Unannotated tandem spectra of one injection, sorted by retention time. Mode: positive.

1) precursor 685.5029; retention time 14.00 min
strong (>30%): 150.127 617.509 618.519 682.126 682.627 683.420 683.612
medium (5-30%): 97.104 173.075 205.092 616.559 620.526 668.771 683.127

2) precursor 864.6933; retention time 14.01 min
strong (>30%): 150.128 864.693
medium (5-30%): 151.129 173.081 217.105 293.179 410.183 580.864 588.539 589.527 778.555 797.573 862.307 862.572

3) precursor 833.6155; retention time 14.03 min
strong (>30%): 150.127 794.464 833.610
medium (5-30%): 172.116 173.078 190.098 300.293 763.556 771.658 774.607 795.477 796.465 830.677 831.527

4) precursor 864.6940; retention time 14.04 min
strong (>30%): 150.128 864.689
medium (5-30%): 135.101 136.111 158.962 226.219 253.140 335.191 576.379 588.542 826.689 861.238 861.646 862.624

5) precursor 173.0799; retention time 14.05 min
strong (>30%): 173.080
medium (5-30%): 135.101 147.091 158.102 160.098

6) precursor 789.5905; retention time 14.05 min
strong (>30%): 789.584
medium (5-30%): 150.130 226.951 527.375 710.381 722.546 747.530 787.608
weak (<5%): 104.110 158.961 210.116 320.180 747.610 787.566

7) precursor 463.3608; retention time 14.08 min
strong (>30%): 377.202 461.333 461.371 463.361
medium (5-30%): 165.141 193.086 242.283 254.954 420.236 420.339 421.333 445.339 460.288 461.433

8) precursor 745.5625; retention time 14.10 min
strong (>30%): 150.129 709.378 745.558
medium (5-30%): 151.129 164.146 184.073 217.108 226.956 674.608 675.602 742.575 743.656 743.985
weak (<5%): 605.559

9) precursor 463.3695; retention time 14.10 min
strong (>30%): 135.006 158.967 175.039 202.991 214.257 225.047 227.076 242.281 407.298 420.342 420.464 461.328 461.359 461.388

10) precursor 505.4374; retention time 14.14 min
strong (>30%): 505.433
medium (5-30%): 310.308
weak (<5%): 135.004 167.989 179.976 196.132 256.260 284.294 299.310 437.241 463.350 502.435 503.329 503.449

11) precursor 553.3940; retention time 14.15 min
strong (>30%): 550.628 551.626 553.388
medium (5-30%): 106.072 150.126 204.090 226.950 290.257 310.310 313.179 317.241 515.427 550.422 551.341

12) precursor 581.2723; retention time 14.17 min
strong (>30%): 150.126 578.569 578.650 581.269
medium (5-30%): 116.052 151.134 172.114 173.081 173.117 326.337 358.165 407.254 579.370 579.571

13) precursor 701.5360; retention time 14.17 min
strong (>30%): 150.129 217.102 701.533
medium (5-30%): 136.112 151.131 172.118 184.070 226.948 362.928 379.148 430.919 699.468 699.659 699.973

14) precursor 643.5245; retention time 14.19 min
strong (>30%): 150.127 599.478
medium (5-30%): 123.040 151.135 267.173 576.379 600.468 600.518 602.458 640.566 640.599 641.401 641.466 641.550

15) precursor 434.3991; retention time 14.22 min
strong (>30%): 392.376 434.395
medium (5-30%): 167.990 205.044 207.095 226.944 267.124 325.210 350.374 390.375 391.377 414.220 416.333 432.409

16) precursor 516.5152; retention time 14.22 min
strong (>30%): 150.128
medium (5-30%): 151.131 513.400 516.514
weak (<5%): 134.097 158.975 226.950 243.954 244.971 250.006 473.373 476.374 514.445 514.535

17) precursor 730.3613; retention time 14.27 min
strong (>30%): 150.127 370.132 727.696
medium (5-30%): 121.061 136.114 151.133 265.974 318.018 591.572 686.436 727.485 728.453 728.491 728.589

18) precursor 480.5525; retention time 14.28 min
strong (>30%): 480.548
medium (5-30%): 105.072 111.030 172.116 218.103 256.300 270.969 337.117 439.140 441.120 442.136 477.408 478.360 478.394

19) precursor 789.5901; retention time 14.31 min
strong (>30%): 150.127 787.608 789.597
medium (5-30%): 151.132 195.102 383.003 464.519 663.476 749.574 785.597 785.656 786.603 787.669 787.709

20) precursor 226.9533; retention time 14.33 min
strong (>30%): 90.975 97.099 111.078 117.958 128.147 158.962 184.212 199.086 200.152 209.110 210.119 211.128 224.200 225.202

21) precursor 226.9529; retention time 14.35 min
strong (>30%): 90.996 97.098 111.117 138.129 142.159 143.164 158.962 181.105 181.172 184.207 198.102 209.108 212.123 225.095

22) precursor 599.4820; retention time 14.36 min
strong (>30%): 150.126 596.441 597.462 599.480
medium (5-30%): 135.108 172.113 215.139 357.183 360.175 431.910 492.559 557.479 597.304 597.628

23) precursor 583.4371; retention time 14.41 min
strong (>30%): 150.128 282.278 583.433
medium (5-30%): 135.102 151.132 187.068 283.281 379.917 483.343 484.342 544.533 580.483 581.429 581.491

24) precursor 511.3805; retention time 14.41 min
strong (>30%): 508.580 509.580
medium (5-30%): 270.318 283.280 317.188 453.776 467.350 469.351 470.339 473.230 507.462 509.347 509.488 511.375

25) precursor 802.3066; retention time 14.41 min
strong (>30%): 150.128 226.951 464.971 799.620 802.305
medium (5-30%): 136.109 172.118 398.244 435.010 467.967 499.892 527.874 799.714 800.701

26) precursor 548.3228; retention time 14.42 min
strong (>30%): 359.199
medium (5-30%): 150.124 157.143 299.179 311.291 327.164 329.166 360.203 361.199 362.205 545.538 546.392 546.501 548.316

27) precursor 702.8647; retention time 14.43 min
strong (>30%): 150.127 226.955 430.917
medium (5-30%): 158.964 217.121 498.894 510.240 525.343 563.536 564.540 699.665 700.449 700.615 700.665

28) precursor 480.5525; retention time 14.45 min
strong (>30%): 480.548
medium (5-30%): 240.239 478.255 478.323 478.394 478.433 478.530
weak (<5%): 107.081 167.994 228.265 256.297 413.267 442.307 478.734

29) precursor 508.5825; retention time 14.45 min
strong (>30%): 254.248 508.580
medium (5-30%): 201.163 226.228 236.988 272.264 282.279 292.310 315.001 365.223 468.350 469.345 505.427 506.472

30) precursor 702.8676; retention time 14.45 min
strong (>30%): 150.128 158.963 226.949 430.913
medium (5-30%): 137.114 323.302 362.924 498.898 501.259 564.538 699.483 700.611 700.628 700.668

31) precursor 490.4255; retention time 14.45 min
strong (>30%): 167.992 226.951 490.419
medium (5-30%): 150.982 158.970 168.010 177.046 184.114 195.057 200.943 209.237 216.920 270.321 487.372

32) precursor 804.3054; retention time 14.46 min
strong (>30%): 109.100 150.128 172.114 802.303 804.305
medium (5-30%): 158.967 184.074 200.952 297.004 398.252 464.962 567.226 568.260 802.675

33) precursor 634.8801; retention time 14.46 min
strong (>30%): 150.127 226.952 362.926 632.555
medium (5-30%): 151.137 158.964 323.253 430.917 498.899 594.339 597.483 622.428 631.522 632.616

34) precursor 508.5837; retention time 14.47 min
strong (>30%): 282.278 508.583
medium (5-30%): 119.091 226.217 254.248 272.260 284.312 300.289 355.371 469.356 470.354 505.441 506.370 506.466

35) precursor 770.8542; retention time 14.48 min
strong (>30%): 150.128 226.952
medium (5-30%): 136.114 158.962 184.073 229.204 430.913 498.901 711.660 727.470 727.507 730.413 767.569 768.538

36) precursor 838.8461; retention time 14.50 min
strong (>30%): 150.127 184.072 226.951
medium (5-30%): 136.119 158.966 264.269 362.926 430.911 566.887 632.714 702.858 703.872 835.657 836.712

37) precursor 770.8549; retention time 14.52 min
strong (>30%): 150.127 226.953
medium (5-30%): 146.981 150.085 151.134 158.961 184.074 362.930 430.918 498.907 566.894 635.876 767.585 768.570

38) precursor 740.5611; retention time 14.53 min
strong (>30%): 150.129 740.562
medium (5-30%): 108.083 120.969 121.108 164.014 200.958 210.086 265.960 328.194 371.149 384.159 737.607 738.539

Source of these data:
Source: Streptococcus mutans
Instrument: maXis
Material: biofilm extract
Project: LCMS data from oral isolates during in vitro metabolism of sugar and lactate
